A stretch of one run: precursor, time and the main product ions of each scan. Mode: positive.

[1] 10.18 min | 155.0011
60.081 <0.08>
80.993 <0.03>
90.903 <0.04>
95.008 <0.06>
99.003 <0.10>
106.943 <0.09>
108.959 <0.09>
111.023 <0.02>
113.019 <1.00>
122.975 <0.02>
123.003 <0.09>
127.035 <0.10>
140.942 <0.02>
141.013 <0.56>

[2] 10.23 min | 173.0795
80.945 <0.03>
81.945 <0.04>
84.944 <0.02>
98.959 <0.24>
114.964 <0.08>
116.966 <0.05>
117.966 <0.07>
118.065 <0.02>
118.963 <0.04>
130.982 <0.06>
131.982 <0.10>
132.081 <0.12>
132.979 <0.05>
142.949 <0.04>
145.998 <0.06>
146.995 <0.03>
157.998 <0.06>
159.015 <0.11>
159.104 <0.03>
160.014 <1.00>
160.963 <0.07>
161.010 <0.39>

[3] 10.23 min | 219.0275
53.039 <0.03>
84.960 <0.06>
141.000 <0.11>
156.992 <0.04>
159.118 <0.04>
172.984 <0.03>
173.015 <0.03>
175.002 <0.18>
176.981 <0.02>
187.000 <0.16>
189.018 <0.03>
190.995 <0.19>
191.059 <0.02>
203.143 <0.04>
205.012 <1.00>

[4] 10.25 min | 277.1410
62.032 <0.01>
84.960 <0.02>
123.042 <0.07>
165.052 <0.02>
189.048 <0.01>
202.058 <0.01>
203.064 <0.10>
203.103 <0.01>
213.041 <0.01>
222.885 <0.01>
231.049 <0.01>
231.095 <0.01>
235.035 <0.09>
245.075 <0.02>
248.935 <0.01>
262.928 <0.02>
262.987 <0.01>
263.066 <0.02>
277.141 <1.00>

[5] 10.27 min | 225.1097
78.017 <0.03>
84.960 <0.14>
132.903 <0.13>
132.958 <0.05>
145.963 <0.03>
146.966 <0.06>
160.953 <0.06>
164.978 <0.06>
165.091 <0.04>
178.967 <0.12>
193.124 <0.07>
210.950 <0.16>
225.108 <1.00>

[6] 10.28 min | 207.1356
84.960 <0.27>
98.959 <0.38>
100.991 <0.04>
128.956 <0.05>
128.986 <0.04>
142.949 <0.18>
146.968 <0.15>
146.996 <0.08>
149.060 <0.04>
160.960 <0.33>
161.010 <0.07>
164.978 <0.16>
165.007 <0.09>
174.983 <0.04>
177.957 <0.07>
178.957 <0.25>
178.992 <0.05>
179.955 <0.06>
190.031 <0.05>
192.968 <0.26>
193.007 <0.06>
207.137 <1.00>

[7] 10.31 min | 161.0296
88.021 <0.04>
96.938 <0.21>
97.004 <0.04>
102.948 <0.04>
103.939 <0.04>
113.019 <0.15>
114.948 <0.14>
115.014 <1.00>
116.965 <0.05>
119.016 <0.07>
119.951 <0.03>
127.035 <0.43>
128.964 <0.03>
129.030 <0.95>
132.958 <0.21>
133.025 <0.21>
133.064 <0.04>
146.973 <0.17>
146.993 <0.10>
147.017 <0.10>
147.041 <0.11>
159.013 <0.18>

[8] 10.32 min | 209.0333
84.960 <1.00>
98.987 <0.06>
100.958 <0.02>
102.970 <0.16>
117.001 <0.03>
120.981 <0.04>
144.990 <0.10>
149.010 <0.03>
162.998 <0.29>
177.009 <0.05>
181.007 <0.04>

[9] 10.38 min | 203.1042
69.046 <0.04>
84.959 <0.09>
108.941 <0.11>
110.957 <0.17>
126.954 <0.05>
138.953 <0.05>
144.999 <0.04>
156.962 <0.23>
157.018 <0.04>
161.012 <0.04>
170.991 <0.04>
171.062 <0.18>
174.978 <0.04>
175.030 <0.03>
175.963 <0.05>
185.008 <0.04>
185.133 <0.05>
188.964 <0.03>
189.006 <0.24>
189.114 <0.04>
189.979 <0.06>
203.105 <1.00>

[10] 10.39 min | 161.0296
88.021 <0.03>
96.938 <0.19>
97.004 <0.03>
102.948 <0.03>
103.939 <0.03>
113.019 <0.15>
114.948 <0.14>
115.015 <1.00>
116.966 <0.04>
119.019 <0.07>
119.951 <0.04>
127.035 <0.44>
129.030 <0.89>
132.959 <0.22>
133.025 <0.19>
133.064 <0.03>
137.029 <0.03>
146.971 <0.19>
146.993 <0.07>
147.017 <0.10>
147.041 <0.12>
159.013 <0.18>

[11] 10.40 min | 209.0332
84.960 <1.00>
98.987 <0.06>
100.958 <0.02>
102.970 <0.13>
117.000 <0.03>
120.981 <0.02>
144.990 <0.13>
149.012 <0.02>
162.999 <0.29>
177.010 <0.05>
181.009 <0.04>

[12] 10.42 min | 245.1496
55.934 <0.04>
84.960 <0.06>
157.097 <0.12>
168.926 <0.04>
183.912 <0.53>
185.928 <0.08>
186.936 <0.03>
198.985 <0.09>
199.943 <0.18>
201.922 <0.28>
203.937 <0.14>
212.946 <0.03>
213.000 <0.04>
213.042 <0.03>
213.959 <0.20>
217.033 <0.04>
217.954 <0.35>
219.933 <0.09>
230.956 <0.03>
231.053 <0.07>
231.970 <0.17>
245.150 <1.00>

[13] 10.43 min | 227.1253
84.960 <0.53>
90.977 <1.00>
102.970 <0.06>
123.079 <0.06>
130.907 <0.17>
131.906 <0.10>
134.958 <0.15>
152.970 <0.06>
158.964 <0.14>
168.925 <0.14>
180.968 <0.17>
182.989 <0.16>
184.977 <0.10>
185.929 <0.09>
186.934 <0.13>
195.064 <0.06>
195.099 <0.19>
203.938 <0.22>
209.116 <0.10>
212.947 <0.08>
213.002 <0.11>
227.127 <0.80>

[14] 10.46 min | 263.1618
56.965 <0.07>
84.960 <1.00>
102.970 <0.08>
174.899 <0.29>
192.911 <0.41>
200.991 <0.07>
203.021 <0.07>
203.094 <0.11>
210.920 <0.12>
216.951 <0.63>
217.040 <0.06>
217.951 <0.06>
219.001 <0.07>
220.906 <0.12>
221.022 <0.07>
231.093 <0.31>
234.962 <0.54>
238.914 <0.07>
248.900 <0.29>
248.968 <0.20>
249.101 <0.52>
249.961 <0.07>

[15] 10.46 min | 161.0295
88.021 <0.04>
96.938 <0.22>
97.005 <0.04>
102.948 <0.04>
103.940 <0.03>
113.019 <0.14>
114.948 <0.14>
115.014 <1.00>
116.965 <0.05>
119.019 <0.06>
119.951 <0.05>
121.950 <0.03>
127.035 <0.41>
129.030 <0.90>
132.958 <0.22>
133.025 <0.20>
133.063 <0.04>
146.971 <0.19>
146.994 <0.08>
147.018 <0.10>
147.042 <0.09>
159.013 <0.18>

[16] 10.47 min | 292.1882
84.960 <0.09>
90.976 <0.02>
172.905 <0.03>
222.222 <0.03>
232.931 <0.03>
234.884 <0.03>
243.879 <0.03>
246.908 <0.09>
249.946 <0.03>
250.944 <0.03>
259.912 <0.04>
261.890 <0.29>
263.906 <0.05>
264.916 <0.04>
277.922 <0.24>
279.904 <0.03>
292.189 <1.00>

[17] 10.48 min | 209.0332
84.960 <1.00>
98.987 <0.05>
100.958 <0.03>
102.970 <0.15>
117.000 <0.04>
120.981 <0.03>
144.990 <0.10>
149.012 <0.02>
162.999 <0.29>
177.012 <0.06>
181.006 <0.04>

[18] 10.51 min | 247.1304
84.960 <0.12>
158.928 <0.11>
176.939 <0.07>
182.902 <0.07>
183.913 <0.03>
184.912 <0.06>
185.907 <0.02>
186.928 <0.04>
189.017 <0.04>
200.948 <0.05>
202.925 <0.03>
203.033 <0.02>
204.933 <0.11>
214.919 <0.03>
214.961 <0.03>
218.955 <0.04>
219.024 <0.06>
219.091 <0.04>
222.944 <0.03>
232.928 <0.25>
233.043 <0.06>
247.130 <1.00>

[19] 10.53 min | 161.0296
88.021 <0.03>
96.938 <0.20>
97.003 <0.04>
102.947 <0.03>
113.019 <0.15>
114.948 <0.16>
115.014 <1.00>
116.965 <0.04>
119.018 <0.06>
119.032 <0.04>
119.951 <0.04>
127.035 <0.43>
129.030 <0.96>
130.981 <0.03>
132.958 <0.23>
133.025 <0.20>
133.064 <0.03>
146.973 <0.19>
146.993 <0.08>
147.017 <0.09>
147.041 <0.10>
159.013 <0.16>

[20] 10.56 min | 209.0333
84.960 <1.00>
98.987 <0.07>
100.958 <0.03>
102.970 <0.15>
116.998 <0.03>
120.981 <0.03>
144.990 <0.12>
149.013 <0.02>
162.999 <0.29>
177.009 <0.05>
181.007 <0.04>

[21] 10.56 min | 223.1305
84.960 <0.25>
90.948 <0.10>
104.950 <0.08>
105.935 <0.13>
127.956 <0.12>
145.967 <0.26>
149.023 <0.08>
149.962 <0.13>
159.983 <0.11>
162.998 <0.08>
163.029 <0.17>
163.977 <0.30>
167.970 <0.06>
177.965 <0.39>
177.994 <0.09>
191.023 <0.11>
191.104 <0.20>
191.981 <0.08>
194.983 <0.07>
195.977 <0.07>
208.954 <0.07>
223.133 <1.00>

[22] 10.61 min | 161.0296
88.022 <0.03>
96.938 <0.22>
97.005 <0.04>
103.939 <0.04>
113.019 <0.15>
114.948 <0.15>
115.015 <1.00>
116.965 <0.05>
119.019 <0.07>
119.951 <0.04>
121.951 <0.03>
127.035 <0.45>
128.965 <0.03>
129.030 <0.95>
132.959 <0.24>
133.025 <0.20>
133.062 <0.04>
146.971 <0.17>
146.994 <0.07>
147.018 <0.09>
147.041 <0.12>
159.013 <0.16>

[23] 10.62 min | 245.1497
55.934 <0.03>
84.959 <0.05>
157.097 <0.09>
167.918 <0.03>
168.925 <0.03>
183.912 <0.51>
185.928 <0.05>
186.936 <0.03>
198.985 <0.07>
199.943 <0.16>
201.922 <0.27>
203.061 <0.04>
203.938 <0.12>
212.945 <0.02>
213.041 <0.02>
213.959 <0.17>
217.032 <0.04>
217.954 <0.31>
219.933 <0.07>
231.052 <0.08>
231.969 <0.18>
245.150 <1.00>

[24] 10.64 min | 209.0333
84.960 <1.00>
98.987 <0.06>
100.958 <0.02>
102.970 <0.15>
116.998 <0.02>
120.981 <0.04>
144.990 <0.11>
149.013 <0.03>
162.999 <0.31>
177.009 <0.06>
181.008 <0.04>

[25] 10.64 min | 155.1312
60.081 <0.09>
80.993 <0.03>
90.903 <0.04>
95.008 <0.06>
99.003 <0.10>
106.944 <0.10>
108.959 <0.11>
111.023 <0.03>
113.019 <1.00>
123.003 <0.09>
127.034 <0.09>
140.942 <0.03>
141.013 <0.57>

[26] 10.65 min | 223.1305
84.960 <0.66>
90.948 <0.29>
104.950 <0.17>
105.934 <0.21>
123.946 <0.15>
127.956 <0.24>
134.961 <0.14>
145.967 <0.74>
149.962 <0.29>
159.983 <0.26>
162.994 <0.22>
163.028 <0.47>
163.977 <0.88>
177.963 <1.00>
177.994 <0.41>
181.991 <0.18>
191.023 <0.38>
191.105 <0.52>
191.982 <0.27>
195.977 <0.31>
208.956 <0.15>
209.104 <0.15>

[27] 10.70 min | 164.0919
56.942 <0.13>
68.982 <0.08>
72.937 <0.23>
74.953 <0.19>
86.953 <0.10>
87.972 <0.08>
88.968 <0.36>
90.948 <0.24>
99.935 <0.40>
101.008 <0.17>
102.948 <0.07>
104.963 <1.00>
105.935 <0.17>
117.946 <0.42>
118.943 <0.17>
119.019 <0.55>
122.974 <0.18>
131.962 <0.13>
132.958 <0.29>
135.957 <0.10>
149.973 <0.11>
150.969 <0.25>

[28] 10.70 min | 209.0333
84.960 <1.00>
98.987 <0.06>
100.959 <0.03>
101.986 <0.02>
102.970 <0.15>
116.997 <0.03>
120.981 <0.03>
144.990 <0.12>
149.011 <0.02>
162.998 <0.29>
177.009 <0.05>
181.004 <0.04>

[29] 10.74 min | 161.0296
88.021 <0.03>
96.938 <0.18>
97.003 <0.03>
103.939 <0.03>
113.019 <0.15>
114.948 <0.14>
115.014 <1.00>
116.965 <0.04>
119.016 <0.07>
119.951 <0.03>
127.034 <0.42>
128.964 <0.03>
129.030 <0.92>
132.958 <0.20>
133.025 <0.18>
133.062 <0.05>
137.030 <0.03>
146.971 <0.16>
146.993 <0.07>
147.017 <0.09>
147.041 <0.10>
159.013 <0.13>

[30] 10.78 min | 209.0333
84.960 <1.00>
98.987 <0.06>
100.958 <0.03>
101.986 <0.02>
102.970 <0.17>
117.000 <0.04>
120.981 <0.04>
144.990 <0.10>
149.012 <0.02>
162.999 <0.32>
177.012 <0.05>
181.007 <0.04>

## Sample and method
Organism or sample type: Mus musculus
MS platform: Q Exactive HF
Sample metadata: material: pancreatic islets
Data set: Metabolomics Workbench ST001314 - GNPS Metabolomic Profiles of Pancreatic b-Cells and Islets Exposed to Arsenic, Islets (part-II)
